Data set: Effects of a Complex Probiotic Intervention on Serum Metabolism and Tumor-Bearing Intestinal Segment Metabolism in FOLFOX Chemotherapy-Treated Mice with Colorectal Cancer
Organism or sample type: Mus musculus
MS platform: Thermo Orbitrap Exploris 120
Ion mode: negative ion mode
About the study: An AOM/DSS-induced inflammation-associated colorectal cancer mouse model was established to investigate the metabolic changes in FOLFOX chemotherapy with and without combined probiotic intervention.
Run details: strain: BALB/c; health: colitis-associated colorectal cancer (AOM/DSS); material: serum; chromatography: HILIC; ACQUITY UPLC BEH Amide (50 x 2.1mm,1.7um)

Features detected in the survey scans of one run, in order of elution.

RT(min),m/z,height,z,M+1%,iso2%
0.07,368.911,1.8e4,-,-,-
0.09,171.040,2.0e4,-,-,-
0.10,311.295,2.1e4,-,-,-
0.10,430.164,1.8e4,-,-,-
0.11,330.031,2.3e4,-,-,-
0.11,116.959,2.0e4,-,-,-
0.11,141.009,1.8e4,-,-,-
0.13,327.179,2.3e4,-,-,-
0.13,552.769,2.1e4,-,-,-
0.13,163.061,2.1e4,-,-,-
0.13,309.279,2.1e4,-,-,-
0.13,110.024,1.9e4,-,-,-
0.14,94.983,6.7e4,-,-,-
0.14,688.778,2.6e4,-,-,-
0.18,718.338,2.2e4,-,-,-
0.18,331.900,1.9e4,-,-,-
0.19,248.972,2.2e5,-,-,-
0.24,81.952,7.1e5,-,-,-
0.25,353.033,1.5e6,-,-,-
0.25,189.997,1.1e6,-,-,-
0.27,202.017,1.2e6,-,-,-
0.35,377.209,1.3e6,-,-,-
0.35,1114.834,1.0e6,-,-,-
0.35,778.571,9.8e5,-,-,-
0.36,601.457,1.3e6,-,-,-
0.37,362.237,1.3e6,-,-,-
0.38,597.427,1.5e6,-,-,-
0.38,645.426,1.1e6,-,-,-
0.41,465.302,1.2e6,-,-,-
0.42,765.504,1.4e6,-,-,-
0.42,112.985,1.3e6,-,-,-
0.42,788.518,1.2e6,-,-,-
0.43,363.251,1.3e6,-,-,-
0.43,327.289,1.2e6,-,-,-
0.43,783.513,9.4e5,-,-,-
0.43,211.133,8.6e5,-,-,-
0.43,445.188,7.3e5,-,-,-
0.43,898.542,6.5e5,-,-,-
0.43,283.227,6.5e5,-,-,-
0.43,499.377,5.7e5,-,-,-
